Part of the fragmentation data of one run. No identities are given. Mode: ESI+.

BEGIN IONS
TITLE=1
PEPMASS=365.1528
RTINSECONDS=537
222.147 999
347.310 999
END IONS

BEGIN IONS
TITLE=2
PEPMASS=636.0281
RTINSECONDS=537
626.976 999
627.468 916
598.463 904
199.134 749
115.110 666
173.155 666
634.497 654
115.077 440
627.983 440
598.966 369
END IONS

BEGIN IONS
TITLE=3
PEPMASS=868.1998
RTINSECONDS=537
173.155 999
115.110 833
117.091 682
231.195 576
217.173 278
370.264 245
233.173 238
487.332 212
289.236 205
854.582 205
END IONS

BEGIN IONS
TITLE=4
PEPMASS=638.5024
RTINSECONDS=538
635.491 999
635.991 983
636.492 735
627.977 175
115.110 163
629.957 148
173.154 146
627.474 146
231.195 129
117.090 127
END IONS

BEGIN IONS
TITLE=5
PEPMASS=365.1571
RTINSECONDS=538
107.971 999
295.249 521
128.069 500
129.989 478
363.220 456
214.965 434
303.834 434
END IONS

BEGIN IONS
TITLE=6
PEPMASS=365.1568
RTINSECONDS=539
243.101 999
158.961 648
280.716 648
141.111 594
195.129 594
129.985 567
107.969 540
END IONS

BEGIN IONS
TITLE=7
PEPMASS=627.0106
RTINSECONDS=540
173.153 999
269.719 274
231.193 265
115.111 223
233.173 209
298.743 203
272.197 152
241.201 150
405.323 144
214.169 130
END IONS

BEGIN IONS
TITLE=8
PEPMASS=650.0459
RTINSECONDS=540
648.426 999
337.102 539
173.151 341
117.098 270
646.448 254
647.436 254
233.173 214
270.226 214
231.194 206
388.290 198
END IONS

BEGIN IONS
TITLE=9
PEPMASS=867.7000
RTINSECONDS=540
173.153 999
115.110 828
117.090 771
175.132 581
233.177 476
231.195 428
289.236 400
859.127 371
427.316 362
234.178 343
END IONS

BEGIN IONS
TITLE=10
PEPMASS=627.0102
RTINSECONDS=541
173.153 999
115.111 772
269.720 676
231.194 546
298.739 449
117.091 385
289.236 304
175.133 298
233.175 255
243.174 255
END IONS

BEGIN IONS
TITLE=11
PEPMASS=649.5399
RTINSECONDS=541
646.454 999
645.957 882
646.955 623
173.153 462
640.992 426
115.112 407
647.456 358
337.102 296
641.487 284
347.276 210
END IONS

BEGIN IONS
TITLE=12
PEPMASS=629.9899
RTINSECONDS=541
173.153 999
627.478 855
626.975 708
627.979 425
115.111 321
231.196 302
117.092 264
289.238 241
269.719 236
233.174 212
END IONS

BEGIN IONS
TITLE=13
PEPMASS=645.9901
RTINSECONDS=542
641.501 999
637.929 969
637.434 817
642.450 681
173.154 666
174.157 651
641.954 575
289.237 560
337.099 560
640.996 545
END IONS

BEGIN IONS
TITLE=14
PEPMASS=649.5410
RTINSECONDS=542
645.952 999
646.458 866
115.110 525
173.153 431
646.954 428
647.457 424
640.989 337
641.497 317
641.982 214
231.196 187
END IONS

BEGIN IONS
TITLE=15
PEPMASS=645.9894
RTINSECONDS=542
173.154 999
641.952 769
642.451 595
640.990 474
642.953 442
638.447 384
117.091 320
396.266 307
115.112 301
626.968 288
END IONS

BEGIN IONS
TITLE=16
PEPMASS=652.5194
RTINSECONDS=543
650.007 999
649.505 954
650.507 518
651.009 187
648.934 132
641.498 108
640.995 79
173.153 65
641.992 50
117.091 47
END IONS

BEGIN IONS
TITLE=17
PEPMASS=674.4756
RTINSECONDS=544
640.447 999
640.944 805
641.444 370
672.003 259
672.505 256
674.484 252
641.954 166
663.498 138
671.499 128
642.440 114
END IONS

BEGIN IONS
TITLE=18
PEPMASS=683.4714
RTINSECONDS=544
640.443 999
640.944 987
641.446 486
657.921 199
641.942 157
648.439 126
615.868 88
389.293 84
633.338 84
641.007 84
END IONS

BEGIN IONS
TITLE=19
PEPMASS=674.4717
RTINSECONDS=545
640.445 999
640.949 787
641.445 319
672.003 203
429.274 146
641.950 140
671.502 134
672.492 116
337.100 107
654.937 104
END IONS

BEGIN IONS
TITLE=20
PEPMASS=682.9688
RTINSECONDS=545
640.946 999
640.447 646
641.448 408
648.425 172
641.946 151
299.098 136
649.430 103
680.511 100
648.935 97
97.066 75
END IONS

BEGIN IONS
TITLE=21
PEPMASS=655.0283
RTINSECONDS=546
652.484 999
651.983 836
652.984 545
653.490 104
626.975 63
173.153 59
651.508 54
627.480 49
651.008 43
231.195 37
END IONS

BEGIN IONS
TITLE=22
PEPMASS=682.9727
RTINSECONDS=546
640.946 999
640.447 801
641.453 508
641.951 185
657.905 119
368.201 115
657.415 102
681.428 102
626.966 96
640.716 96
END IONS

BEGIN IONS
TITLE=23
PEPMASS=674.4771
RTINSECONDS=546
640.446 999
640.944 893
641.445 225
641.946 152
626.978 142
671.506 136
642.452 119
365.132 112
672.502 103
671.001 99
END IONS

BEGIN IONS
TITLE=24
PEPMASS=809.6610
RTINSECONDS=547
640.947 999
640.444 986
173.154 882
725.432 753
641.441 662
725.917 584
117.090 545
651.439 506
256.161 493
642.469 454
END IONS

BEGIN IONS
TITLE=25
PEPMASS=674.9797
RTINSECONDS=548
640.447 999
640.949 777
641.450 204
654.921 139
641.949 134
672.491 102
671.503 70
267.237 67
323.272 67
339.159 67
END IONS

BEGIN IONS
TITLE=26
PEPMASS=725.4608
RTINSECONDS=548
640.445 999
640.945 760
641.448 553
722.525 138
641.956 122
722.181 88
267.192 82
722.869 82
687.471 79
232.209 75
END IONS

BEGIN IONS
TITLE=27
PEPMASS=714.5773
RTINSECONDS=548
640.950 999
640.449 827
157.120 474
706.022 434
641.446 383
711.918 343
648.413 333
641.944 313
706.535 313
711.999 303
END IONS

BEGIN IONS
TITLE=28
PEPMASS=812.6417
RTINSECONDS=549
810.117 999
809.611 687
810.617 385
173.155 301
811.119 204
640.443 168
115.113 126
117.091 109
175.134 97
640.950 97
END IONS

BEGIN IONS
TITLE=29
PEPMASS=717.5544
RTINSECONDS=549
714.536 999
715.038 664
640.944 623
640.445 472
715.540 405
716.046 263
637.960 163
215.169 159
706.053 138
713.840 117
END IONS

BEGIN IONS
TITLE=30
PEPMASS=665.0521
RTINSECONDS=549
663.518 999
655.997 936
656.505 809
249.196 618
115.114 555
117.091 539
662.461 539
231.196 523
640.436 460
288.845 412
END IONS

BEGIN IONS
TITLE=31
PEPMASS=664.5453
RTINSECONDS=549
655.993 999
656.508 532
173.156 513
231.193 476
359.268 449
117.091 413
658.482 385
627.484 357
175.132 339
233.174 330
END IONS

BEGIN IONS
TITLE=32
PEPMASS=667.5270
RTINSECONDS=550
664.509 999
665.012 945
665.515 508
655.991 201
666.020 179
656.500 166
231.197 113
173.154 112
640.446 95
115.112 93
END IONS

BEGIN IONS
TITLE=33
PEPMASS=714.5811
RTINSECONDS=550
712.504 999
640.443 972
640.942 770
712.997 756
712.006 607
641.451 405
233.175 392
673.911 351
710.540 338
707.168 324
END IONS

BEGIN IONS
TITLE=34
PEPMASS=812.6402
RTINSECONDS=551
810.117 999
809.615 744
810.618 410
811.123 241
173.153 192
115.110 122
231.195 112
117.091 99
233.174 71
801.110 54
END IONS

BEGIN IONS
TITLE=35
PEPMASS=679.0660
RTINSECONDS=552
365.135 999
337.108 555
640.934 320
675.476 313
173.152 255
677.456 255
676.475 242
129.987 229
366.140 189
338.097 170
END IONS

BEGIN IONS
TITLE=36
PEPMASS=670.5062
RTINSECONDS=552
667.491 999
666.987 639
667.993 332
668.495 169
668.995 57
658.969 37
231.198 31
END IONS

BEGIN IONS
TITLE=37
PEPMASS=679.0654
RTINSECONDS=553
365.136 999
677.446 804
675.465 796
337.105 637
675.978 637
173.155 354
551.333 318
313.267 256
243.179 239
667.476 239
END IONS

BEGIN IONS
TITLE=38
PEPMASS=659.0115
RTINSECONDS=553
656.496 999
173.153 864
655.998 662
657.002 483
115.111 292
231.193 286
117.091 210
298.741 204
301.220 178
657.500 169
END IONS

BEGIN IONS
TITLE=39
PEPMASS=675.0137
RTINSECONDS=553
672.494 999
173.150 797
670.008 773
670.480 559
671.476 547
231.198 488
365.142 476
666.457 464
117.090 440
175.135 440
END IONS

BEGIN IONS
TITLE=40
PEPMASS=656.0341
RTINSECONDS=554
173.154 999
231.195 441
115.111 351
117.090 326
269.718 317
298.742 269
272.194 195
327.761 194
356.782 178
289.237 172
END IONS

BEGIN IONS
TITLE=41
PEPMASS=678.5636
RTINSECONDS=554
674.974 999
675.479 893
675.980 623
676.476 451
117.090 367
173.153 310
233.176 287
115.112 270
670.009 270
676.974 221
END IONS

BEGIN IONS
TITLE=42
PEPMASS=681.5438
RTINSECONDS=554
679.027 999
678.525 921
679.530 627
680.028 113
678.452 96
677.954 73
115.111 72
173.151 64
365.138 64
117.090 60
END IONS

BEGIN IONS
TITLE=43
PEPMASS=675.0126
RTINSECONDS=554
670.973 999
671.470 797
117.090 754
173.153 745
670.012 482
231.199 377
115.112 368
672.002 333
670.517 307
672.495 307
END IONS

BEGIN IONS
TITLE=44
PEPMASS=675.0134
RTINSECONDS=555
670.973 999
115.110 961
671.472 933
117.093 613
173.154 530
671.972 475
666.454 469
672.480 315
289.231 276
175.132 270
END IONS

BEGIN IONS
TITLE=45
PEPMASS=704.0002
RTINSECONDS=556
669.466 999
669.969 887
670.469 364
365.141 292
701.517 214
670.978 153
227.202 129
701.024 122
284.811 112
683.956 102
END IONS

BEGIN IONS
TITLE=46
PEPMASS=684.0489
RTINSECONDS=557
681.004 999
681.506 771
682.006 362
682.508 202
680.030 42
680.528 32
END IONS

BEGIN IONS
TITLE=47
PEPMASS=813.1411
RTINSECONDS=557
810.116 999
810.618 710
809.615 705
811.119 230
115.111 141
173.152 112
811.618 78
669.960 63
233.175 62
231.196 58
END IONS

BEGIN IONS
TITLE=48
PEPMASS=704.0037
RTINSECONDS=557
669.465 999
669.966 808
670.463 374
701.026 186
670.975 129
365.135 127
685.466 81
701.148 81
682.448 78
684.941 65
END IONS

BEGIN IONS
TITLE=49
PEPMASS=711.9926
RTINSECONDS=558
669.467 999
669.968 812
670.461 278
677.454 174
677.962 174
670.982 148
366.139 130
365.134 117
192.944 113
640.433 113
END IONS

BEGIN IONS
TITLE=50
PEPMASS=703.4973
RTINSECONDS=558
669.466 999
669.965 622
670.466 232
670.971 134
671.469 107
700.518 102
701.509 77
700.029 68
701.213 68
495.284 66
END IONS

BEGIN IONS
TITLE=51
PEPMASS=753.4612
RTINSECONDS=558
669.966 999
669.466 857
670.466 343
670.972 120
749.430 95
677.446 79
670.373 77
668.943 73
751.068 69
749.499 63
END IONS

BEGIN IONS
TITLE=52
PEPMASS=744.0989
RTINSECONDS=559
669.464 999
670.465 408
669.967 366
667.497 329
666.982 250
117.091 175
665.002 175
741.021 158
677.963 154
670.972 133
END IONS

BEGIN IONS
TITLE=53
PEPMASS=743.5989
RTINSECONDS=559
669.467 999
670.468 908
669.968 881
666.987 826
741.518 472
173.153 418
664.501 363
735.545 354
741.919 354
115.071 336
END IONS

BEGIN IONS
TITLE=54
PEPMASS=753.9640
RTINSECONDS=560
669.464 999
670.467 578
669.966 490
670.966 147
669.011 79
337.101 71
671.470 71
750.927 59
752.228 57
712.950 55
END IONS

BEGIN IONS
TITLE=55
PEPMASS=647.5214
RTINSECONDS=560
173.153 999
231.195 451
115.111 393
117.091 368
291.215 307
174.156 272
349.259 272
175.132 270
233.174 263
289.236 247
END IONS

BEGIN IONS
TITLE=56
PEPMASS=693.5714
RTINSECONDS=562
173.153 999
117.093 699
685.024 685
689.988 557
691.466 385
657.000 371
101.098 357
690.515 357
429.287 343
666.957 328
END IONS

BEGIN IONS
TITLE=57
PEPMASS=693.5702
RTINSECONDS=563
685.016 999
173.153 854
685.521 816
117.091 519
686.013 493
115.112 480
298.737 405
687.994 392
231.197 379
371.237 373
END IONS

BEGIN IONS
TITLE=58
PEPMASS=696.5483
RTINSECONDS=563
694.031 999
693.532 919
694.534 523
695.033 225
117.090 179
173.153 176
115.111 161
233.172 120
685.521 112
685.015 94
END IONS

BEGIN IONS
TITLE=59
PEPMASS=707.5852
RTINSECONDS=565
704.497 999
283.264 938
703.993 922
365.137 830
117.092 815
255.226 692
669.951 677
231.198 615
175.132 569
685.013 400
END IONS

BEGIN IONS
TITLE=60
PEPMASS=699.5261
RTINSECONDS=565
696.511 999
696.010 664
697.014 441
697.513 178
173.154 69
115.111 31
END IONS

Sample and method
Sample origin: Homo sapiens
Acquired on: maXis
Preparation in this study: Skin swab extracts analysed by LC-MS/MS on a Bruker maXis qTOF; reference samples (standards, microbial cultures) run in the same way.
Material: skin swab
Title: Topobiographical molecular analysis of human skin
